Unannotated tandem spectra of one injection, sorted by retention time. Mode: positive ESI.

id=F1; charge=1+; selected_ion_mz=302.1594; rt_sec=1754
mz	RelativeIntensity
57.0230	109
58.0081	57
71.0461	64
85.0701	45
99.1031	999
102.0070	50
162.9810	49
213.0970	160

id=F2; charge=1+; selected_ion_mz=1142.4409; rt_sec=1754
mz	RelativeIntensity
356.8070	999
385.0020	321
398.7900	279
426.7810	328
558.9141	223
578.9400	258
600.9440	213
608.9921	513
619.0430	233
626.0810	239
651.0281	208
661.0231	185
693.0720	460
735.2020	547

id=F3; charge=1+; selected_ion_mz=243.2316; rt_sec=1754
mz	RelativeIntensity
42.9261	89
54.8991	336
57.0121	999
67.1010	75
68.9790	222
71.0011	339
81.0760	100
83.0330	167
85.0530	140
89.0881	225
95.0581	152
97.0920	85
102.9821	129
113.0420	65

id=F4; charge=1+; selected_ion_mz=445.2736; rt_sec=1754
mz	RelativeIntensity
56.9071	393
73.0260	304
91.0881	214
139.1171	136
149.0131	191
166.9720	171
185.1631	258
186.0650	163
203.1040	860
204.1010	619
277.1041	163
324.9410	88
340.8850	95
358.9360	999

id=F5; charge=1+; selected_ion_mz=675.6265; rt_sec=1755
mz	RelativeIntensity
88.0640	999
184.0491	886
425.7591	60
467.7580	41
552.0140	102

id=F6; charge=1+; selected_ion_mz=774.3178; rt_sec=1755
mz	RelativeIntensity
86.0991	80
146.9581	77
184.0201	999
185.0440	144
186.0641	85
314.3851	113
315.3240	334
316.3541	417
385.2740	172
392.3291	56
426.7800	68
510.9271	83
593.6610	152
717.4060	52

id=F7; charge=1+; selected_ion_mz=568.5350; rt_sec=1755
mz	RelativeIntensity
66.9670	215
70.9960	467
81.0480	512
83.0520	407
95.1331	761
109.0840	363
111.1471	242
123.1660	435
134.9921	182
184.0910	209
225.2090	535
270.2850	641
368.4240	999
550.5970	401

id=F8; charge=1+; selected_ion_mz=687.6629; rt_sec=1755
mz	RelativeIntensity
73.9691	44
83.0570	105
100.1301	999
101.1131	181
102.1380	303
184.0691	75

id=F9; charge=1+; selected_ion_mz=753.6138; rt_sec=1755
mz	RelativeIntensity
86.1050	45
184.0811	999
185.0361	290
186.0390	120
363.3481	70
364.3550	79
570.6410	96

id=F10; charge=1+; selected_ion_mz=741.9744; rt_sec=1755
mz	RelativeIntensity
184.1100	999
185.1560	101
384.8360	119
412.7321	202
454.8960	267
468.9460	103
469.8340	165
496.9590	239
511.8120	315
538.9550	544
578.7870	104
584.5460	124
602.5071	157
620.8600	219

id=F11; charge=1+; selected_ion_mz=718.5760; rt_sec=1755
mz	RelativeIntensity
86.1150	45
132.0880	87
184.1010	999
185.0910	167
463.3180	53
578.4691	63

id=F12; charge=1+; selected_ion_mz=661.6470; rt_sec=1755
mz	RelativeIntensity
74.0721	999
75.0890	106
95.0210	100
271.2621	92
289.2640	173
339.3620	832
363.2990	550
412.6780	93
454.8110	113
496.9380	107
511.8990	122
538.9691	188
620.8801	118
627.5551	276

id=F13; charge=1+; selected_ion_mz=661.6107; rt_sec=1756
mz	RelativeIntensity
439.2790	197
495.3620	999
551.4060	723
607.4470	366

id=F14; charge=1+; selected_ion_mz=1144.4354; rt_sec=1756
mz	RelativeIntensity
356.8040	947
357.9140	368
384.8210	386
385.7910	739
398.8820	396
427.7470	309
469.9220	369
619.0331	300
620.0260	480
624.1201	360
651.1430	290
652.0870	422
693.9760	275
736.2570	999

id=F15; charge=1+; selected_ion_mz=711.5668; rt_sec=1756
mz	RelativeIntensity
95.0581	158
125.0310	125
265.2451	130
339.2780	196
439.2331	284
453.2440	139
467.4000	267
523.5471	276
537.4551	206
570.5430	106
571.5590	999
603.6510	97
610.4120	372
610.8290	107

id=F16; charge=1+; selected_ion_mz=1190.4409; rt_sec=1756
mz	RelativeIntensity
299.2940	835
346.2901	999
347.4080	194
348.4070	219
400.8071	340
511.6930	249
570.4011	343
571.3100	194
571.8141	537
572.6041	274
602.8550	293
622.6620	318
623.0390	201
698.0660	187

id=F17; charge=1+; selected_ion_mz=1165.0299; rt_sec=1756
mz	RelativeIntensity
85.9480	71
101.0990	78
107.0630	103
368.1880	138
577.5071	565
583.7061	178
608.9681	66
610.6170	999
644.8140	65
657.4040	181
675.0390	64
719.4810	106
848.9430	87
946.0060	74

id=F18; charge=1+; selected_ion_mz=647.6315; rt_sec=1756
mz	RelativeIntensity
69.0240	105
81.0230	134
184.0500	326
264.2810	213
265.2680	157
282.3391	156
299.2990	949
300.1240	156
327.2031	135
346.2761	999
399.0460	105
536.3520	186
570.5800	945
630.6440	471

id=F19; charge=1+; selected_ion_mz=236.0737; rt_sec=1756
mz	RelativeIntensity
56.0000	105
56.9600	306
57.9421	119
76.9700	65
95.0731	373
103.9920	181
105.0860	96
133.1410	92
134.9951	54
140.9710	520
171.1511	68
179.1690	83
180.0560	265
219.0690	999

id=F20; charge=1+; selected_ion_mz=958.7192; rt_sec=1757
mz	RelativeIntensity
238.0960	40
250.2480	999
264.2570	785
268.1331	111
282.1630	94
598.6300	147
616.6520	386
940.7440	177

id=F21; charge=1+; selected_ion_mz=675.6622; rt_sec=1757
mz	RelativeIntensity
88.0900	999
184.0721	898
425.7661	89
467.7810	79
509.9750	92
524.9840	72
552.0060	129

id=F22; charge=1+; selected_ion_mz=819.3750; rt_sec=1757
mz	RelativeIntensity
184.1320	560
342.3011	999
760.4700	51
802.3021	238

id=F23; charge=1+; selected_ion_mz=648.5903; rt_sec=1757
mz	RelativeIntensity
81.0591	138
184.1040	127
264.2910	229
265.2330	168
282.3020	185
299.2121	841
300.2320	194
327.3061	209
346.3820	999
371.3510	112
536.4221	281
570.6510	751
592.4880	107
630.5980	265

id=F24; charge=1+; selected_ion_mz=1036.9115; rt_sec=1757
mz	RelativeIntensity
184.0160	158
264.9450	77
449.3940	999
449.9790	64
610.3280	70
610.6880	62
634.5200	53
759.8411	118
780.5450	70
784.1591	63
788.7061	73
853.7400	61
898.5890	65
1000.8730	66

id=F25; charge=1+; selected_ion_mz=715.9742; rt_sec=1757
mz	RelativeIntensity
356.6910	420
384.8420	999
399.7740	280
426.7590	924
441.9740	430
468.7041	406
469.0450	354
483.7530	395
510.9550	909
514.8400	306
542.9200	385
552.4980	213
578.9450	644
606.0050	524

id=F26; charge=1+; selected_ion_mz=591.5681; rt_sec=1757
mz	RelativeIntensity
70.9730	165
81.0880	209
83.0641	183
95.0701	441
97.0511	179
299.2541	324
300.2310	695
301.2200	610
302.1091	192
346.2770	212
347.3560	667
349.2350	244
535.4860	758
573.5651	999

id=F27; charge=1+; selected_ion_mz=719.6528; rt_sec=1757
mz	RelativeIntensity
90.0600	49
132.0831	61
168.9810	52
184.0130	999
185.0141	152
463.3340	178
551.5980	69
573.5000	79
578.5950	76

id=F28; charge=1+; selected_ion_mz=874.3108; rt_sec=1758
mz	RelativeIntensity
86.0780	71
184.0621	999
185.1070	114
314.3191	713

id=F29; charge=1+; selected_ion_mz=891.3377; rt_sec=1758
mz	RelativeIntensity
86.0620	73
184.1010	999
314.3820	494
315.3590	617
315.7531	58
624.4811	59
875.4551	140

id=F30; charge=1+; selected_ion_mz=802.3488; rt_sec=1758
mz	RelativeIntensity
184.0851	515
185.0461	79
342.3400	493
343.3640	999

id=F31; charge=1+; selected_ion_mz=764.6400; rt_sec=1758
mz	RelativeIntensity
184.0650	499
185.0851	182
186.0690	123
250.2531	78
262.2141	999
280.2631	97
584.6860	69
586.6240	67
602.6470	56
623.5391	46

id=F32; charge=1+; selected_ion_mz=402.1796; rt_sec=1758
mz	RelativeIntensity
99.0601	999
99.9710	385
149.0680	129
171.1820	215
221.1430	190
222.1350	182
225.0680	436
226.0231	403
239.1260	230
239.9970	341
295.0930	115
296.0750	383
300.0351	140
314.0620	129

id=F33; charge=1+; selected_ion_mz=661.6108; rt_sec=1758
mz	RelativeIntensity
74.0180	999
313.3241	101
339.3250	530
410.7140	183
411.0731	112
452.8500	209
467.8280	215
494.8521	356
509.8830	225
523.9510	122
536.8981	347
618.5690	200
618.9710	222
625.6000	99

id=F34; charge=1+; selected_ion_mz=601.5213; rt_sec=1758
mz	RelativeIntensity
81.0131	50
95.0650	61
236.2590	42
250.2810	102
262.2450	999
264.1761	51
280.2770	168
340.3540	49
584.6071	65

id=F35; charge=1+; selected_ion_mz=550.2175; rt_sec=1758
mz	RelativeIntensity
221.0590	216
222.0820	174
223.0990	210
225.0511	177
239.0590	307
240.0701	264
241.0341	235
357.0861	149
426.8430	999
440.3051	162
441.2690	325
468.8420	702
497.3621	655
510.9140	229

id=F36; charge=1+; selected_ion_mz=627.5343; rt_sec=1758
mz	RelativeIntensity
149.1190	94
221.0690	160
223.1120	81
224.9740	149
227.0620	112
239.0921	165
250.2410	86
262.2520	999
280.3060	104
297.0811	94
327.1841	82
353.2560	112
521.5700	115
591.5190	104

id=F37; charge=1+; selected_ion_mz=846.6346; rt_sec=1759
mz	RelativeIntensity
71.0181	68
85.0860	52
86.1140	233
146.9220	248
184.0331	862
641.6500	194
663.5980	508
664.1291	48
787.6240	999

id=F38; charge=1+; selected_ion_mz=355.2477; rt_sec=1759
mz	RelativeIntensity
57.0020	217
72.9840	664
85.0701	55
91.0591	565
109.1471	65
137.0890	53
147.1920	55
149.0400	55
249.1581	265
267.1681	120
269.0421	172
277.1230	61
285.0050	999
337.3310	57

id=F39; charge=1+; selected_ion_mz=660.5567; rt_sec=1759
mz	RelativeIntensity
74.0820	999
81.0310	82
203.1960	109
311.2810	248
339.3251	347
452.8040	214
467.6600	103
495.0981	146
509.9180	321
523.9110	109
536.9841	463
618.7051	96
619.0570	112
625.5860	93

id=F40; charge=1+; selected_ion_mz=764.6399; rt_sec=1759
mz	RelativeIntensity
184.0211	248
185.0330	98
185.9700	78
250.1830	87
251.2021	57
262.2670	999
263.2520	664
280.3021	76
573.5731	45
585.5940	126
587.7310	73
602.6860	41
603.6420	50
624.6160	57

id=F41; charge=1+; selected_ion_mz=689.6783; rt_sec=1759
mz	RelativeIntensity
83.0320	152
102.0850	999
103.0851	210
104.0800	120
184.0540	807
423.6850	148
424.6931	261
507.8371	176
508.8071	182
522.7500	171
549.9260	173
550.2420	221
550.6301	164
632.0140	222

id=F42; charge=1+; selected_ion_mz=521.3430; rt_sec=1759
mz	RelativeIntensity
83.0391	49
85.9830	54
102.0360	72
104.0291	487
104.9960	127
109.1310	59
137.0071	45
184.0850	999
184.9510	176
223.1231	84
265.2961	79
298.9480	58
503.3720	151
503.7790	67

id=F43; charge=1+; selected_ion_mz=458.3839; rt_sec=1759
mz	RelativeIntensity
56.9281	184
73.9101	104
88.1100	284
109.0790	370
127.1080	999
139.0800	179
153.1870	230
181.0210	398
185.1951	131
203.1581	438
216.9360	104
308.2910	745
402.0360	111
440.1620	142

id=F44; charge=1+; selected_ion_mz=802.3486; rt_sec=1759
mz	RelativeIntensity
86.0691	158
146.9641	181
184.0520	999
185.0570	231
185.9980	62
342.3640	135
343.0080	40
343.3820	660
344.3390	765
599.5670	93
621.4941	921
745.5671	363

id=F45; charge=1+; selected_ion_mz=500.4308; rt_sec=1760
mz	RelativeIntensity
56.8921	54
58.9281	105
74.0070	999
84.9570	48
102.0830	93
116.9830	58
139.0720	110
202.9040	55
203.2370	128
317.2030	54
443.9580	59
444.2711	309
447.4630	45
465.1440	46

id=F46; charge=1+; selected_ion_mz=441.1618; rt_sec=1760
mz	RelativeIntensity
56.9790	111
71.0290	73
82.9830	106
95.0451	114
97.1290	75
98.9400	999
101.1021	97
111.0870	206
129.0360	78
158.9740	158
352.1130	400
356.8101	75
381.3351	103
385.0810	76

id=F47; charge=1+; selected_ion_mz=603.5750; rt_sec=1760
mz	RelativeIntensity
67.0080	180
71.0251	175
81.0810	358
83.0940	179
95.0721	392
97.0640	155
109.0640	219
123.1460	153
262.3200	999
263.2390	928
280.2751	221
299.3021	565
344.3230	655
568.5140	400

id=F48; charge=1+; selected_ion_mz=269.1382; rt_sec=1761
mz	RelativeIntensity
56.9430	456
68.9620	131
69.9350	67
71.0060	289
81.0100	93
82.9511	61
95.1090	91
99.0411	999
100.0930	576
113.0850	70
136.1311	72
158.0460	279
168.0130	76
213.9590	87

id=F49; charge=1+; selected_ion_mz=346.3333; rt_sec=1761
mz	RelativeIntensity
56.9940	287
69.9960	123
73.0571	162
79.0680	106
82.9551	133
85.0240	175
88.9520	200
95.0531	271
99.0021	173
105.9311	153
148.9840	171
163.9781	128
327.1750	268
344.2770	999

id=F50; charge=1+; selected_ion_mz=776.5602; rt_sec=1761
mz	RelativeIntensity
86.0670	89
146.9610	151
184.0220	999
185.0621	46
316.2740	121
385.2541	49
571.6021	84
592.5081	43
593.6290	235
717.6141	141

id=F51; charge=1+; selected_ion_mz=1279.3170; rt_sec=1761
mz	RelativeIntensity
146.9201	175
254.2611	227
488.6500	135
489.8980	135
503.9260	617
504.2680	234
547.8880	999
548.2010	468
653.5940	214
758.6250	207
794.7500	140
819.1870	164
846.0620	137
872.2300	193

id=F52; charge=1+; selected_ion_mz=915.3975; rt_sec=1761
mz	RelativeIntensity
81.0430	270
142.0481	999
365.0520	361
397.3850	238
506.2710	290
521.8871	480
630.2501	303
647.6230	793
677.5600	342
771.2670	324
781.2321	263
784.1980	257
830.6810	375
833.6120	251

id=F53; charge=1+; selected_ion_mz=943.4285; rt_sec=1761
mz	RelativeIntensity
91.0641	98
104.1421	77
133.0360	74
142.0550	999
183.8160	173
184.1650	96
228.0710	62
264.2821	60
411.2000	64
420.5160	62
493.6520	69
603.5340	150
700.7420	61
792.2231	77

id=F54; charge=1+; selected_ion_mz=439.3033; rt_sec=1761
mz	RelativeIntensity
56.9850	59
327.1211	837
379.3791	54
383.1520	999

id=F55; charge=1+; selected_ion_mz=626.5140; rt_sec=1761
mz	RelativeIntensity
70.9700	127
81.1080	323
93.0181	145
95.0220	325
109.1040	187
121.1431	127
123.0701	135
262.1500	189
263.2261	129
264.2460	657
265.2411	496
341.3881	244
342.3851	291
611.6350	999

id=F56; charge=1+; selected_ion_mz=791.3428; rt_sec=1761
mz	RelativeIntensity
86.0910	53
183.9830	999
185.0450	45
314.3170	145
315.3051	243
733.5350	44
775.2740	95

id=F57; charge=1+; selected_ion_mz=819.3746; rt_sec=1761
mz	RelativeIntensity
86.0321	125
146.9801	73
184.1051	694
185.0650	64
343.4030	142
344.3720	179
638.6821	999
762.6280	739
804.4180	109

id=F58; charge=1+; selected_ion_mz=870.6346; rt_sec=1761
mz	RelativeIntensity
81.0291	41
86.0181	166
95.0921	58
146.9370	307
184.0621	60
665.5820	70
687.6370	527
811.2181	53
811.6301	999

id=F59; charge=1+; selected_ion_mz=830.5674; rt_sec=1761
mz	RelativeIntensity
86.0940	167
146.9341	210
184.0910	944
185.1250	111
385.3370	212
446.3091	91
625.5710	110
647.5610	999
771.5740	308

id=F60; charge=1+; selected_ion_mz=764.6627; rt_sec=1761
mz	RelativeIntensity
184.1400	516
185.0540	182
186.0871	132
250.2760	84
262.2350	999
264.2671	118
280.2491	88
584.5991	93
586.5690	53
602.6810	70

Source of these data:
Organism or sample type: Homo sapiens
Instrument: Orbitrap Eclipse
Material: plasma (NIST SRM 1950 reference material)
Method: MS/MS in quadrupole linear ion trap
Title: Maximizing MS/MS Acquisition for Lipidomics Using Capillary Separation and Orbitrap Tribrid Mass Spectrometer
